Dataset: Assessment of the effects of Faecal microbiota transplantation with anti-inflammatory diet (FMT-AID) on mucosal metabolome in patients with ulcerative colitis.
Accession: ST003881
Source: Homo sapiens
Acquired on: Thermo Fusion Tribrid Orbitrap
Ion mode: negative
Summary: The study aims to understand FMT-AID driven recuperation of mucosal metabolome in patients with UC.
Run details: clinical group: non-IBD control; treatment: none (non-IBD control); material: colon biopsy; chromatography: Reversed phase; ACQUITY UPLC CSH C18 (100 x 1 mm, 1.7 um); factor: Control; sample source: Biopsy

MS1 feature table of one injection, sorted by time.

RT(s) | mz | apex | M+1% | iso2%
283 | 158.0822 | 1.1e5 | - | -
283 | 325.1078 | 5.1e4 | 23 | -
283 | 204.0336 | 2.6e4 | - | -
283 | 449.5881 | 1.7e4 | - | -
283 | 124.0072 | 1.7e4 | - | -
283 | 352.8538 | 9.9e3 | - | -
283 | 283.9134 | 6.9e3 | - | -
283 | 420.2508 | 6.9e3 | - | -
285 | 572.1151 | 7.5e4 | 18 | -
285 | 249.0630 | 6.1e4 | - | -
285 | 309.1093 | 6.1e4 | - | -
285 | 91.0132 | 4.3e4 | - | -
285 | 206.9727 | 2.9e4 | - | -
285 | 255.0961 | 1.8e4 | - | -
285 | 335.0610 | 1.6e4 | - | -
285 | 141.0192 | 1.3e4 | - | -
285 | 488.1776 | 1.1e4 | - | -
285 | 344.0067 | 7.1e3 | - | -
287 | 257.9138 | 2.3e4 | - | -
287 | 353.1468 | 1.6e4 | - | -
287 | 364.1008 | 1.5e4 | - | -
287 | 279.1352 | 1.4e4 | - | -
287 | 374.1094 | 1.3e4 | - | -
287 | 96.9706 | 9.3e3 | - | -
287 | 233.9106 | 8.7e3 | - | -
287 | 185.0431 | 7.9e3 | - | -
287 | 224.9993 | 7.3e3 | - | -
287 | 199.0976 | 7.3e3 | - | -
289 | 221.0932 | 1.1e5 | - | -
289 | 239.9031 | 8.9e4 | - | -
289 | 160.9354 | 8.6e4 | - | -
289 | 231.1351 | 2.0e4 | - | -
289 | 549.0881 | 1.7e4 | - | -
289 | 566.1237 | 1.5e4 | - | -
289 | 214.1085 | 1.3e4 | - | -
289 | 235.1089 | 9.8e3 | - | -
289 | 373.1730 | 7.6e3 | - | -
289 | 312.0162 | 7.0e3 | - | -
290 | 342.1057 | 4.5e4 | - | -
290 | 403.1447 | 4.1e4 | - | -
290 | 146.9232 | 2.6e4 | - | -
290 | 374.1571 | 1.9e4 | - | -
290 | 444.2466 | 1.6e4 | - | -
290 | 286.1662 | 1.5e4 | - | -
290 | 173.0720 | 1.5e4 | - | -
290 | 438.1520 | 1.4e4 | - | -
290 | 457.5857 | 1.4e4 | - | -
290 | 233.9469 | 1.3e4 | - | -
290 | 245.0967 | 1.1e4 | - | -
290 | 375.8782 | 1.1e4 | - | -
290 | 242.1763 | 9.9e3 | - | -
290 | 162.0488 | 9.1e3 | - | -
292 | 352.0644 | 2.7e4 | - | -
292 | 156.0665 | 2.6e4 | - | -
292 | 368.1693 | 2.0e4 | - | -
292 | 153.0192 | 1.8e4 | - | -
292 | 309.8702 | 1.6e4 | - | -
292 | 300.1817 | 1.5e4 | - | -
292 | 209.9269 | 1.0e4 | - | -
292 | 588.0754 | 9.8e3 | - | -
292 | 676.0927 | 9.3e3 | - | -
292 | 95.0249 | 8.9e3 | - | -
292 | 283.8931 | 7.9e3 | - | -
292 | 225.0170 | 7.3e3 | - | -
292 | 288.9366 | 6.5e3 | - | -
294 | 245.1144 | 1.1e5 | - | -
294 | 259.1301 | 8.0e4 | 13 | -
294 | 227.1038 | 3.4e4 | - | -
294 | 404.0156 | 3.1e4 | - | -
294 | 601.1420 | 2.5e4 | - | -
294 | 454.2309 | 2.3e4 | - | -
294 | 91.0133 | 2.1e4 | - | -
294 | 267.0963 | 1.8e4 | - | -
294 | 418.1293 | 1.3e4 | - | -
294 | 237.0617 | 8.1e3 | - | -
296 | 352.1039 | 8.8e4 | 18 | -
296 | 207.0874 | 8.7e4 | - | -
296 | 318.0288 | 7.5e4 | - | -
296 | 281.0992 | 5.0e4 | - | -
296 | 316.0710 | 4.6e4 | - | -
296 | 254.0802 | 4.5e4 | - | -
296 | 277.1195 | 4.0e4 | - | -
296 | 221.1032 | 3.5e4 | - | -
296 | 88.0403 | 3.1e4 | - | -
296 | 348.0615 | 2.8e4 | - | -
296 | 464.2505 | 2.7e4 | - | -
296 | 354.0784 | 2.7e4 | - | -
296 | 438.0746 | 2.4e4 | 38 | -
296 | 303.0812 | 2.3e4 | - | -
296 | 338.0530 | 2.3e4 | - | -
296 | 437.2143 | 2.1e4 | - | -
296 | 302.1359 | 1.8e4 | - | -
296 | 318.1112 | 1.5e4 | - | -
296 | 256.0773 | 1.3e4 | - | -
296 | 281.1120 | 1.1e4 | - | -
296 | 343.0815 | 7.1e3 | - | -
296 | 201.1132 | 6.7e3 | - | -
297 | 171.0233 | 2.6e4 | - | -
297 | 194.0459 | 2.3e4 | - | -
297 | 219.0776 | 2.3e4 | - | -
297 | 359.1575 | 1.5e4 | - | -
297 | 376.0846 | 1.1e4 | - | -
297 | 385.1731 | 1.0e4 | - | -
297 | 221.0668 | 7.8e3 | - | -
299 | 352.0587 | 3.2e4 | - | -
299 | 342.1672 | 1.4e4 | - | -
299 | 340.1039 | 1.3e4 | - | -
299 | 112.9875 | 9.0e3 | - | -
299 | 369.8610 | 7.5e3 | - | -
299 | 259.9339 | 7.4e3 | - | -
299 | 327.8594 | 6.8e3 | - | -
301 | 220.0980 | 4.5e4 | - | -
301 | 244.1304 | 3.5e4 | - | -
301 | 562.1195 | 3.4e4 | - | -
301 | 353.8962 | 1.9e4 | - | -
301 | 588.1102 | 1.8e4 | - | -
301 | 332.1465 | 1.4e4 | - | -
301 | 262.9119 | 8.5e3 | - | -
301 | 489.5714 | 8.4e3 | - | -
301 | 508.8765 | 7.3e3 | - | -
301 | 132.0301 | 6.8e3 | - | -
301 | 629.0736 | 6.4e3 | - | -
303 | 310.1159 | 5.0e4 | - | -
303 | 90.9937 | 4.2e4 | - | -
303 | 198.0408 | 3.1e4 | - | -
303 | 159.9390 | 2.3e4 | - | -
303 | 225.8974 | 2.1e4 | - | -
303 | 161.0818 | 2.0e4 | - | -
303 | 275.8798 | 1.7e4 | - | -
303 | 440.8892 | 1.1e4 | - | -
303 | 166.9433 | 9.4e3 | - | -
303 | 227.8945 | 7.6e3 | - | -
303 | 107.0155 | 7.3e3 | - | -
303 | 145.0617 | 6.8e3 | - | -
303 | 91.0990 | 6.3e3 | - | -
305 | 285.9087 | 8.7e4 | - | -
305 | 303.9137 | 3.0e4 | - | -
305 | 371.9011 | 1.9e4 | - | -
305 | 96.9617 | 1.2e4 | - | -
305 | 322.8869 | 1.1e4 | - | -
305 | 295.1276 | 9.7e3 | - | -
305 | 385.8738 | 9.4e3 | - | -
305 | 116.9307 | 9.3e3 | - | -
305 | 314.1724 | 9.3e3 | - | -
305 | 116.9143 | 8.5e3 | - | -
305 | 265.8510 | 8.2e3 | - | -
306 | 378.9186 | 3.0e4 | - | -
306 | 128.9594 | 3.0e4 | - | -
306 | 288.1567 | 2.1e4 | - | -
306 | 325.8623 | 1.9e4 | - | -
306 | 668.0961 | 1.6e4 | - | -
306 | 232.9351 | 1.4e4 | - | -
306 | 314.1360 | 1.2e4 | - | -
306 | 359.8526 | 1.1e4 | - | -
306 | 274.1411 | 1.1e4 | - | -
306 | 198.8853 | 8.6e3 | - | -
306 | 173.1183 | 7.3e3 | - | -
306 | 315.8335 | 7.1e3 | - | -
308 | 123.0086 | 3.7e4 | - | -
308 | 282.0362 | 2.6e4 | - | -
308 | 291.8651 | 2.0e4 | - | -
308 | 607.0784 | 1.9e4 | - | -
308 | 269.1145 | 1.9e4 | - | -
308 | 587.0301 | 1.7e4 | - | -
308 | 273.1094 | 1.7e4 | - | -
308 | 446.9060 | 1.3e4 | - | -
308 | 258.9161 | 1.3e4 | - | -
308 | 322.1411 | 1.1e4 | - | -
308 | 153.0556 | 9.8e3 | - | -
308 | 214.0721 | 9.5e3 | - | -
308 | 215.0925 | 8.4e3 | - | -
308 | 237.9304 | 7.9e3 | - | -
308 | 421.8837 | 7.1e3 | - | -
308 | 241.0831 | 7.0e3 | - | -
308 | 326.9040 | 5.8e3 | - | -
310 | 392.1578 | 1.8e4 | - | -
310 | 229.8743 | 1.8e4 | - | -
310 | 215.0520 | 1.5e4 | - | -
310 | 199.0248 | 1.5e4 | - | -
310 | 275.9188 | 1.3e4 | - | -
310 | 236.9272 | 1.1e4 | - | -
310 | 689.0744 | 1.0e4 | - | -
310 | 232.9446 | 8.4e3 | - | -
310 | 208.9737 | 7.5e3 | - | -
310 | 374.1095 | 7.4e3 | - | -
310 | 268.8685 | 7.4e3 | - | -
310 | 238.9318 | 6.7e3 | - | -
310 | 237.9078 | 5.8e3 | - | -
312 | 332.1253 | 4.6e4 | - | -
312 | 91.0131 | 4.1e4 | - | -
312 | 251.1039 | 2.0e4 | - | -
312 | 175.0611 | 1.8e4 | - | -
312 | 244.0262 | 1.6e4 | - | -
312 | 328.9039 | 1.0e4 | - | -
312 | 291.8838 | 8.9e3 | - | -
312 | 334.1144 | 8.1e3 | - | -
312 | 322.9045 | 7.5e3 | - | -
313 | 189.0768 | 6.3e4 | - | -
313 | 667.0926 | 6.2e4 | - | -
313 | 961.3165 | 4.4e4 | 47 | 17
313 | 192.0666 | 3.4e4 | - | -
313 | 628.0704 | 2.9e4 | - | -
313 | 449.1793 | 2.3e4 | - | -
313 | 583.2736 | 2.0e4 | - | -
313 | 166.0509 | 1.7e4 | - | -
313 | 335.1363 | 1.4e4 | - | -
313 | 175.0975 | 1.4e4 | - | -
313 | 142.9289 | 1.1e4 | - | -
313 | 197.9024 | 9.6e3 | - | -
313 | 617.9596 | 8.5e3 | - | -
313 | 904.2948 | 8.0e3 | - | -
313 | 215.9219 | 7.8e3 | - | -
313 | 174.9604 | 6.9e3 | - | -
313 | 176.9521 | 6.6e3 | - | -
313 | 112.0038 | 6.6e3 | - | -
315 | 382.1006 | 6.2e4 | - | -
315 | 185.0431 | 5.3e4 | - | -
315 | 202.0334 | 2.5e4 | - | -
315 | 373.1731 | 2.2e4 | - | -
315 | 161.9356 | 1.1e4 | - | -
315 | 132.8677 | 1.1e4 | - | -
315 | 384.9356 | 9.6e3 | - | -
315 | 165.0305 | 9.0e3 | - | -
315 | 420.2506 | 7.8e3 | - | -
315 | 130.9835 | 7.4e3 | - | -
317 | 316.1516 | 2.8e4 | - | -
317 | 146.9232 | 2.8e4 | - | -
317 | 187.0612 | 2.3e4 | - | -
317 | 171.9469 | 1.3e4 | - | -
317 | 261.9784 | 8.2e3 | - | -
319 | 221.0932 | 5.4e4 | - | -
319 | 245.1144 | 1.9e4 | - | -
319 | 356.1466 | 1.4e4 | - | -
319 | 215.0328 | 1.2e4 | - | -
319 | 245.1508 | 1.2e4 | - | -
319 | 168.0665 | 1.2e4 | - | -
319 | 328.1516 | 1.2e4 | - | -
319 | 228.0643 | 9.5e3 | - | -
319 | 112.9877 | 8.8e3 | - | -
321 | 167.0325 | 9.9e4 | - | -
321 | 213.0381 | 6.6e4 | - | -
321 | 229.0031 | 3.6e4 | - | -
321 | 83.0501 | 3.5e4 | - | -
321 | 235.0201 | 3.1e4 | - | -
321 | 101.0606 | 3.0e4 | - | -
321 | 275.1040 | 2.2e4 | - | -
321 | 124.0402 | 2.2e4 | - | -
321 | 212.0543 | 1.9e4 | - | -
321 | 433.1231 | 1.8e4 | - | -
321 | 345.1781 | 9.8e3 | - | -
321 | 217.1082 | 6.3e3 | - | -
322 | 91.0048 | 6.1e4 | - | -
322 | 232.0286 | 3.8e4 | - | -
322 | 346.1621 | 3.0e4 | - | -
322 | 411.1411 | 2.3e4 | - | -
322 | 251.1138 | 1.6e4 | - | -
322 | 235.1089 | 1.3e4 | - | -
322 | 401.1124 | 1.3e4 | - | -
322 | 201.0769 | 1.3e4 | - | -
322 | 147.0120 | 8.4e3 | - | -
322 | 116.9425 | 7.9e3 | - | -
322 | 208.9343 | 7.7e3 | - | -
324 | 429.1546 | 1.1e5 | - | -
324 | 407.1727 | 1.1e5 | - | -
324 | 394.0107 | 6.3e4 | - | -
324 | 348.0052 | 5.2e4 | - | -
324 | 401.0281 | 4.1e4 | - | -
324 | 261.0414 | 3.0e4 | - | -
324 | 491.1251 | 2.7e4 | - | -
324 | 351.0135 | 2.6e4 | - | -
324 | 407.0452 | 2.5e4 | - | -
324 | 303.0079 | 2.2e4 | - | -
324 | 287.0441 | 2.1e4 | - | -
324 | 323.0320 | 2.1e4 | - | -
324 | 469.0156 | 2.0e4 | - | -
324 | 443.9931 | 2.0e4 | - | -
324 | 298.1410 | 2.0e4 | - | -
324 | 461.9982 | 1.9e4 | - | -
324 | 126.0559 | 1.9e4 | - | -
324 | 160.0437 | 1.6e4 | - | -
324 | 385.0027 | 1.5e4 | - | -
324 | 329.0289 | 1.4e4 | - | -
324 | 345.0142 | 1.3e4 | - | -
324 | 349.0133 | 1.1e4 | - | -
324 | 305.1145 | 1.0e4 | - | -
324 | 229.1559 | 8.8e3 | - | -
324 | 353.0090 | 8.2e3 | - | -
326 | 230.0129 | 6.6e4 | - | -
326 | 456.2101 | 1.7e4 | - | -
326 | 154.9749 | 1.6e4 | - | -
326 | 387.1886 | 1.4e4 | - | -
326 | 145.0617 | 7.1e3 | - | -
328 | 186.0560 | 8.0e4 | - | -
328 | 245.1297 | 5.7e4 | - | -
328 | 384.1302 | 3.4e4 | - | -
328 | 300.0855 | 2.9e4 | - | -
328 | 583.3604 | 2.7e4 | - | -
328 | 278.1148 | 2.7e4 | - | -
328 | 142.0661 | 1.9e4 | - | -
328 | 196.0615 | 7.5e3 | - | -
329 | 291.1353 | 3.5e4 | - | -
329 | 335.1252 | 2.5e4 | - | -
329 | 303.1716 | 1.9e4 | - | -
329 | 222.9501 | 9.5e3 | - | -
329 | 143.9353 | 7.4e3 | - | -
331 | 732.2887 | 7.7e4 | - | -
331 | 331.0607 | 5.4e4 | - | -
331 | 257.9844 | 5.2e4 | - | -
331 | 230.9654 | 4.9e4 | - | -
331 | 393.1234 | 3.5e4 | - | -
331 | 227.1038 | 2.9e4 | - | -
331 | 394.0565 | 2.8e4 | - | -
331 | 168.0302 | 2.5e4 | - | -
331 | 90.9946 | 2.4e4 | - | -
331 | 367.0374 | 2.3e4 | - | -
331 | 225.1245 | 2.1e4 | - | -
331 | 302.1359 | 2.0e4 | - | -
331 | 272.1618 | 1.7e4 | - | -
331 | 295.1276 | 1.7e4 | - | -
331 | 118.9326 | 1.2e4 | - | -
333 | 341.0848 | 8.5e4 | - | -
333 | 219.0511 | 8.0e4 | - | -
333 | 249.0382 | 7.6e4 | - | -
333 | 192.0666 | 5.6e4 | - | -
333 | 400.1979 | 4.8e4 | - | -
333 | 261.0553 | 2.5e4 | - | -
333 | 143.0349 | 2.4e4 | - | -
333 | 219.0874 | 2.0e4 | - | -
333 | 349.1195 | 1.8e4 | - | -
333 | 393.1418 | 1.5e4 | - | -
333 | 310.1299 | 1.1e4 | - | -
333 | 176.0353 | 8.8e3 | - | -
333 | 198.8853 | 6.9e3 | - | -
335 | 251.1138 | 5.7e4 | - | -
335 | 236.0929 | 3.9e4 | - | -
335 | 293.1146 | 2.0e4 | - | -
335 | 276.0491 | 1.7e4 | - | -
335 | 236.0566 | 1.4e4 | - | -
335 | 144.1029 | 1.4e4 | - | -
337 | 279.0988 | 4.1e4 | - | -
337 | 342.0881 | 3.7e4 | - | -
337 | 161.0818 | 3.2e4 | - | -
337 | 456.1755 | 2.5e4 | - | -
337 | 151.0260 | 2.2e4 | - | -
337 | 374.1571 | 1.9e4 | - | -
337 | 267.1352 | 1.7e4 | - | -
337 | 330.1673 | 1.7e4 | - | -
337 | 99.0450 | 1.1e4 | - | -
337 | 148.0437 | 1.0e4 | - | -
337 | 374.1094 | 9.6e3 | - | -
337 | 567.0529 | 8.8e3 | - | -
337 | 215.0926 | 8.5e3 | - | -
337 | 197.9024 | 8.1e3 | - | -
337 | 290.1611 | 8.1e3 | - | -
338 | 258.0420 | 5.2e4 | - | -
338 | 126.9049 | 8.5e3 | - | -
340 | 192.0302 | 2.8e4 | - | -
340 | 460.1076 | 1.4e4 | - | -
340 | 388.1728 | 1.4e4 | - | -
340 | 248.0930 | 1.2e4 | - | -
340 | 283.9028 | 1.1e4 | - | -
340 | 445.0826 | 1.1e4 | - | -
340 | 190.0455 | 9.5e3 | - | -
340 | 173.1043 | 8.8e3 | - | -
340 | 628.0564 | 7.5e3 | - | -
340 | 186.0230 | 6.8e3 | - | -
342 | 171.0662 | 4.8e4 | - | -
342 | 222.0773 | 4.8e4 | - | -
342 | 188.0929 | 1.9e4 | - | -
342 | 291.0988 | 1.8e4 | - | -
342 | 229.1558 | 1.4e4 | - | -
342 | 261.1246 | 1.3e4 | - | -
342 | 141.0556 | 1.3e4 | - | -
342 | 211.0976 | 9.5e3 | - | -
342 | 208.9345 | 7.5e3 | - | -
344 | 301.0808 | 3.0e4 | - | -
344 | 190.0559 | 1.6e4 | - | -
344 | 190.0801 | 1.4e4 | - | -
344 | 389.1931 | 1.2e4 | - | -
344 | 360.1779 | 1.2e4 | - | -
344 | 309.8701 | 1.1e4 | - | -
344 | 187.0612 | 9.7e3 | - | -
344 | 116.9143 | 7.0e3 | - | -
344 | 240.9030 | 6.0e3 | - | -
345 | 322.0026 | 8.9e4 | 9 | -
345 | 128.0174 | 6.4e4 | - | -
345 | 307.9870 | 3.0e4 | - | -
345 | 716.2935 | 2.7e4 | - | -
345 | 228.0248 | 2.1e4 | - | -
345 | 279.1352 | 1.4e4 | - | -
345 | 196.0050 | 1.3e4 | - | -
345 | 381.1100 | 1.1e4 | - | -
345 | 229.0289 | 9.6e3 | - | -
345 | 172.9579 | 6.7e3 | - | -
345 | 96.9493 | 6.4e3 | - | -
345 | 298.0946 | 6.4e3 | - | -
347 | 582.1913 | 6.1e4 | - | -
347 | 226.0277 | 5.8e4 | - | -
347 | 258.0385 | 5.6e4 | - | -
347 | 146.9232 | 2.9e4 | - | -
